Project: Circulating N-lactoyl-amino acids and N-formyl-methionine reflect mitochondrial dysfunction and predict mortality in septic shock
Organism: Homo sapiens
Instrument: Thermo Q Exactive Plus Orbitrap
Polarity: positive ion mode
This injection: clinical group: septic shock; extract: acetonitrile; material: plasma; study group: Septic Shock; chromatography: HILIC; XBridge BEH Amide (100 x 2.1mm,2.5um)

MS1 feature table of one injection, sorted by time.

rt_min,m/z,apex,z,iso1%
1.97,133.086,5.3e4,-,-
1.97,227.175,5.2e4,-,-
1.97,371.227,5.2e4,-,-
1.97,119.090,5.0e4,-,-
1.97,173.071,4.6e4,-,-
1.97,141.066,4.2e4,-,-
1.99,76.076,3.9e4,-,-
1.99,147.055,3.3e4,-,-
2.01,89.060,7.2e4,-,-
2.01,307.138,4.0e4,-,-
2.01,100.039,3.7e4,-,-
2.03,201.134,5.0e5,1,10
2.03,160.108,5.2e4,-,-
2.05,151.096,5.0e5,-,-
2.05,125.107,4.7e5,1,10
2.05,165.063,3.8e5,-,-
2.05,244.190,3.0e5,-,-
2.05,256.175,1.6e5,-,-
2.05,339.016,1.2e5,-,-
2.05,144.079,8.6e4,-,-
2.05,181.037,8.2e4,-,-
2.05,535.230,6.9e4,-,-
2.05,253.133,6.4e4,-,-
2.05,311.104,5.5e4,-,-
2.05,677.270,5.3e4,-,-
2.05,628.537,5.2e4,-,-
2.05,283.049,5.0e4,-,-
2.05,279.159,5.0e4,-,-
2.05,349.183,4.8e4,-,-
2.05,360.138,4.4e4,-,-
2.05,434.326,4.2e4,-,-
2.05,464.181,4.1e4,-,-
2.05,256.263,4.1e4,-,-
2.05,214.089,3.3e4,-,-
2.07,243.181,4.5e5,1,12
2.07,207.110,3.9e5,-,-
2.07,226.180,3.3e5,-,-
2.07,589.301,2.5e5,1,35
2.07,298.097,1.3e5,-,-
2.07,904.589,1.3e5,1,53
2.07,186.126,1.2e5,-,-
2.07,223.084,1.0e5,-,-
2.07,682.226,9.2e4,-,-
2.07,98.060,8.9e4,-,-
2.07,161.046,5.9e4,-,-
2.07,490.175,5.4e4,-,-
2.07,518.138,4.7e4,-,-
2.07,167.118,4.1e4,-,-
2.07,112.112,3.8e4,-,-
2.07,223.144,3.5e4,-,-
2.07,195.088,3.3e4,-,-
2.09,251.175,6.3e5,1,14
2.09,72.081,3.7e5,-,-
2.09,212.118,2.7e5,-,-
2.09,372.201,1.5e5,-,-
2.09,303.170,1.4e5,-,-
2.09,819.225,1.2e5,-,-
2.09,323.042,1.2e5,-,-
2.09,79.021,6.5e4,-,-
2.09,173.128,6.2e4,-,-
2.09,639.243,6.1e4,-,-
2.09,185.117,5.6e4,-,-
2.09,462.201,5.3e4,-,-
2.09,903.818,4.9e4,-,-
2.09,129.052,4.7e4,-,-
2.09,600.283,4.6e4,-,-
2.09,580.260,3.9e4,-,-
2.09,199.108,3.6e4,-,-
2.09,741.275,3.5e4,-,-
2.11,876.799,2.5e5,1,51
2.11,243.054,2.1e5,-,-
2.11,658.286,1.0e5,-,-
2.11,549.212,1.0e5,-,-
2.11,185.138,7.9e4,-,-
2.11,170.081,7.4e4,-,-
2.11,398.078,5.7e4,-,-
2.11,180.102,4.9e4,-,-
2.11,816.300,4.6e4,-,-
2.11,819.376,4.6e4,-,-
2.11,250.093,4.5e4,-,-
2.11,815.691,4.5e4,-,-
2.11,851.787,4.3e4,-,-
2.11,162.038,4.1e4,-,-
2.13,227.183,5.8e4,-,-
2.13,518.202,4.7e4,-,-
2.13,485.366,4.4e4,-,-
2.13,327.008,3.3e4,-,-
2.15,159.076,3.5e5,-,-
2.15,818.222,2.9e5,-,-
2.15,535.154,1.1e5,-,-
2.15,126.066,8.5e4,-,-
2.15,195.113,7.2e4,-,-
2.15,478.197,6.0e4,-,-
2.15,820.224,5.9e4,-,-
2.15,153.059,5.4e4,-,-
2.15,522.223,4.1e4,-,-
2.15,117.066,3.9e4,-,-
2.15,118.068,3.8e4,-,-
2.15,539.199,3.7e4,-,-
2.17,123.047,7.6e4,-,-
2.17,174.058,7.2e4,-,-
2.17,318.254,4.5e4,-,-
2.17,659.290,4.2e4,-,-
2.17,876.296,3.9e4,-,-
2.19,104.071,6.1e5,-,-
2.19,167.073,3.7e5,1,11
2.19,194.103,2.8e5,-,-
2.19,333.144,9.2e4,-,-
2.19,686.260,7.0e4,-,-
2.19,928.334,6.5e4,1,54
2.19,313.155,6.2e4,-,-
2.19,110.060,5.9e4,-,-
2.19,569.342,5.8e4,-,-
2.19,87.044,5.5e4,-,-
2.19,149.063,5.2e4,-,-
2.19,99.044,4.6e4,-,-
2.19,181.170,4.4e4,-,-
2.19,176.103,4.2e4,-,-
2.21,305.153,3.1e5,1,16
2.21,302.214,2.4e5,-,-
2.21,339.137,1.3e5,-,-
2.21,164.074,8.7e4,-,-
2.21,128.070,7.3e4,-,-
2.21,222.149,7.1e4,-,-
2.21,547.357,5.3e4,-,-
2.21,472.363,4.9e4,-,-
2.21,570.355,4.8e4,-,-
2.21,345.283,4.5e4,-,-
2.21,261.065,3.9e4,-,-
2.21,317.149,3.8e4,-,-
2.23,153.070,2.0e5,-,-
2.23,156.102,9.2e4,-,-
2.23,153.074,9.1e4,-,-
2.23,153.059,7.1e4,-,-
2.23,211.107,5.5e4,-,-
2.23,492.191,4.4e4,-,-
2.25,544.339,7.4e5,1,31
2.25,130.159,4.3e5,1,10
2.25,670.228,1.4e5,1,32
2.25,340.248,1.0e5,-,-
2.25,428.069,3.6e4,-,-
2.27,546.355,1.7e5,-,-
2.27,154.063,9.9e4,-,-
2.27,220.060,6.8e4,-,-
2.27,226.098,6.6e4,-,-
2.27,124.897,4.4e4,-,-
2.27,135.080,4.4e4,-,-
2.27,595.271,4.3e4,-,-
2.27,126.895,3.3e4,-,-
2.29,240.159,9.3e5,1,13
2.29,177.066,8.4e5,1,11
2.29,168.123,1.7e5,-,-
2.29,510.355,9.9e4,1,32
2.29,176.058,7.1e4,-,-
2.29,75.044,4.3e4,-,-
2.29,109.101,3.6e4,-,-
2.29,757.270,3.4e4,-,-
2.29,449.309,3.4e4,-,-
2.29,433.153,3.4e4,-,-
2.32,189.105,4.0e5,1,9
2.32,241.093,2.9e5,1,10
2.32,130.086,2.2e5,-,-
2.32,133.086,1.8e5,-,-
2.32,205.122,1.4e5,-,-
2.32,504.275,1.3e5,1,32
2.32,542.322,1.2e5,-,-
2.32,127.087,9.2e4,-,-
2.32,154.086,9.1e4,-,-
2.32,157.097,9.0e4,-,-
2.32,438.297,7.8e4,-,-
2.32,363.205,7.2e4,-,-
2.32,602.242,7.1e4,-,-
2.32,399.139,4.7e4,-,-
2.32,224.066,4.1e4,-,-
2.32,243.134,4.1e4,-,-
2.32,503.296,3.9e4,-,-
2.32,127.050,3.6e4,-,-
2.32,89.071,3.5e4,-,-
2.32,388.196,3.5e4,-,-
2.34,136.039,8.4e5,1,8
2.34,176.070,1.5e5,-,-
2.34,544.119,3.5e4,-,-
2.36,116.071,6.6e5,1,6
2.36,154.050,6.2e5,1,7
2.36,498.345,4.6e5,1,15
2.36,518.320,3.5e5,-,-
2.36,175.047,3.1e5,-,-
2.36,183.113,2.2e5,-,-
2.36,94.065,1.8e5,-,-
2.36,162.055,1.5e5,-,-
2.36,526.292,1.3e5,1,40
2.36,218.150,1.3e5,-,-
2.36,178.086,1.2e5,-,-
2.36,132.102,1.1e5,-,-
2.36,454.292,8.7e4,-,-
2.36,327.134,8.2e4,-,-
2.36,480.308,8.0e4,-,-
2.36,554.392,7.9e4,-,-
2.36,108.044,7.4e4,-,-
2.36,534.295,5.6e4,-,-
2.36,279.170,5.2e4,-,-
2.36,251.128,4.8e4,-,-
2.36,370.188,3.8e4,-,-
2.36,259.177,3.6e4,-,-
2.38,160.097,7.8e5,1,7
2.38,328.248,7.6e5,1,23
2.38,494.324,4.8e5,1,29
2.38,194.081,3.8e5,1,10
2.38,274.183,2.1e5,1,16
2.38,151.061,1.7e5,-,-
2.38,482.323,1.7e5,1,25
2.38,478.292,1.6e5,-,-
2.38,502.292,1.5e5,-,-
2.38,484.363,1.4e5,-,-
2.38,338.232,1.2e5,-,-
2.38,137.046,7.7e4,-,-
2.38,177.112,6.9e4,-,-
2.38,148.076,5.9e4,-,-
2.38,123.092,5.3e4,-,-
2.38,212.164,4.8e4,-,-
2.38,578.245,4.1e4,-,-
2.40,587.239,8.5e4,-,-
2.40,177.127,4.2e4,-,-
2.40,323.109,3.5e4,-,-
2.42,468.308,1.5e5,1,26
2.42,207.123,1.2e5,-,-
2.42,482.360,1.0e5,-,-
2.42,238.107,8.9e4,-,-
2.42,104.992,8.3e4,-,-
2.42,251.077,8.3e4,-,-
2.42,147.076,7.3e4,-,-
2.42,350.117,6.9e4,-,-
2.42,528.337,6.3e4,-,-
2.42,276.199,6.1e4,-,-
2.42,134.081,5.2e4,-,-
2.42,148.097,5.0e4,-,-
2.42,206.067,3.9e4,-,-
2.42,172.097,3.4e4,-,-
2.44,455.161,3.4e5,-,-
2.44,129.066,1.3e5,-,-
2.44,95.024,4.5e4,-,-
2.44,314.147,4.2e4,-,-
2.44,235.173,4.1e4,-,-
2.46,109.032,7.7e4,-,-
2.46,479.296,4.4e4,-,-
2.48,132.988,2.7e5,-,-
2.48,270.125,2.6e5,1,14
2.48,229.104,4.6e4,-,-
2.48,129.102,3.7e4,-,-
2.50,457.158,1.3e5,-,-
2.50,384.274,1.1e5,-,-
2.50,166.043,6.4e4,-,-
2.50,124.021,6.0e4,-,-
2.50,454.994,5.5e4,-,-
2.50,113.757,4.0e4,-,-
2.52,156.011,3.3e5,-,-
2.52,139.032,6.2e4,-,-
2.52,112.039,3.8e4,-,-
2.52,178.035,3.5e4,-,-
2.54,153.048,1.8e5,-,-
2.54,476.347,1.7e5,1,33
2.54,574.315,1.6e5,1,33
2.54,391.162,9.1e4,-,-
2.54,100.050,4.6e4,-,-
2.54,412.305,4.1e4,-,-
2.54,152.016,3.4e4,-,-
2.56,508.374,9.4e5,1,33
2.56,302.232,3.3e5,1,19
2.56,132.989,2.8e5,-,-
2.56,498.288,2.7e5,-,-
2.56,909.066,2.7e5,1,42
2.56,326.196,1.9e5,1,21
2.56,295.060,1.8e5,1,12
2.56,462.267,1.5e5,-,-
2.56,386.290,1.5e5,1,26
2.56,325.051,1.2e5,-,-
2.56,513.090,1.2e5,1,23
2.56,459.027,1.2e5,-,-
2.56,223.065,1.0e5,-,-
2.56,456.164,8.1e4,-,-
2.56,208.097,7.7e4,-,-
2.56,336.216,6.9e4,-,-
2.56,388.305,6.5e4,-,-
2.56,970.329,6.3e4,1,51
2.56,155.154,6.2e4,-,-
2.56,230.140,5.5e4,-,-
2.56,96.056,5.5e4,-,-
2.56,944.168,5.1e4,-,-
2.56,167.154,3.4e4,-,-
2.58,312.216,5.7e5,1,17
2.58,102.066,5.1e5,-,-
2.58,510.353,1.4e5,1,37
2.58,147.004,9.1e4,-,-
2.58,120.081,6.2e4,-,-
2.58,119.060,5.1e4,-,-
2.58,548.192,5.0e4,-,-
2.58,112.021,5.0e4,-,-
2.58,489.265,4.8e4,-,-
2.58,535.322,4.7e4,-,-
2.58,335.160,3.9e4,-,-
2.60,85.028,8.7e4,-,-
2.60,107.060,5.9e4,-,-
2.60,228.232,4.2e4,-,-
2.62,448.305,9.4e4,-,-
2.62,533.293,8.6e4,-,-
2.62,110.071,3.8e4,-,-
2.62,550.171,3.4e4,-,-
2.64,86.060,6.6e5,1,5
2.64,358.258,5.4e5,-,-
2.64,150.058,4.8e5,-,-
2.64,172.040,2.7e5,-,-
2.64,160.042,1.2e5,-,-
2.64,518.333,4.7e4,-,-
2.64,132.048,4.2e4,-,-
2.64,252.043,3.8e4,-,-
2.64,432.341,3.5e4,-,-
2.66,490.138,6.7e5,1,25
2.66,300.217,2.3e5,1,18
2.66,480.277,2.1e5,1,29
2.66,356.243,1.1e5,1,21
2.66,90.037,5.3e4,-,-
2.66,339.268,4.6e4,-,-
2.68,904.350,2.2e5,-,-
2.68,508.169,1.7e5,1,16
2.68,455.011,1.5e5,-,-
2.68,175.090,1.2e5,-,-
2.68,291.222,1.2e5,-,-
2.68,517.301,1.1e5,-,-
2.68,330.227,9.2e4,-,-
2.68,199.082,6.7e4,-,-
2.68,906.352,5.2e4,1,45
2.68,114.037,4.1e4,-,-
2.68,291.214,4.0e4,-,-
2.68,151.032,3.5e4,-,-
2.70,359.262,1.1e5,-,-
2.70,965.613,5.8e4,-,-
2.70,282.120,5.5e4,-,-
2.70,85.040,4.1e4,-,-
2.70,449.337,3.4e4,-,-
2.72,291.219,1.1e5,1,15
2.72,933.046,8.6e4,1,34
2.72,450.288,5.1e4,-,-
2.72,183.076,4.8e4,-,-
2.72,463.269,4.7e4,-,-
2.72,198.149,4.5e4,-,-
2.72,97.076,3.5e4,-,-
2.74,467.347,9.4e5,-,-
2.74,167.093,2.9e5,1,9
2.74,457.176,2.1e5,-,-
2.74,293.241,2.1e5,1,15
2.74,142.061,1.6e5,-,-
2.74,905.353,1.1e5,-,-
2.74,911.064,8.7e4,1,41
2.74,459.173,8.5e4,-,-
2.74,211.119,8.0e4,-,-
2.74,591.317,7.8e4,-,-
2.74,455.080,5.0e4,-,-
2.74,158.081,4.8e4,-,-
2.74,947.022,4.6e4,-,-
2.74,435.319,4.5e4,-,-
2.74,159.113,4.2e4,-,-
2.74,229.143,3.8e4,-,-
2.74,267.055,3.5e4,-,-
2.76,85.028,1.0e5,-,-
2.76,329.218,5.3e4,-,-
2.76,585.261,4.9e4,-,-
2.76,290.222,4.3e4,-,-
2.76,272.168,4.2e4,-,-
2.76,178.043,4.1e4,-,-
2.76,535.223,3.5e4,-,-
2.76,291.257,3.5e4,-,-
2.76,509.160,3.3e4,-,-
2.78,245.095,8.5e4,-,-
2.78,184.083,6.4e4,-,-
2.80,248.168,8.4e4,-,-
2.80,290.230,6.2e4,-,-
2.80,458.180,4.1e4,-,-
2.82,128.082,7.2e5,1,6
2.82,931.048,2.7e5,1,41
2.82,235.119,2.2e5,1,15
2.82,560.113,8.5e4,-,-
2.82,966.149,5.6e4,1,50
2.82,992.310,4.3e4,-,-
2.82,329.005,4.0e4,-,-
2.82,146.081,3.9e4,-,-
2.84,492.992,6.7e5,1,18
2.84,101.017,5.5e5,-,-
2.84,926.332,3.8e5,1,52
2.84,137.046,1.2e5,-,-
2.84,140.082,9.6e4,-,-
2.84,167.073,9.0e4,-,-
2.84,499.291,8.7e4,-,-
2.84,212.103,4.3e4,-,-
2.84,202.086,4.0e4,-,-
2.84,317.150,3.6e4,-,-
2.84,316.194,3.4e4,-,-
2.86,507.165,6.5e5,-,-
2.86,516.298,3.7e5,-,-
2.86,271.165,2.8e5,-,-
2.86,360.274,1.7e5,1,23
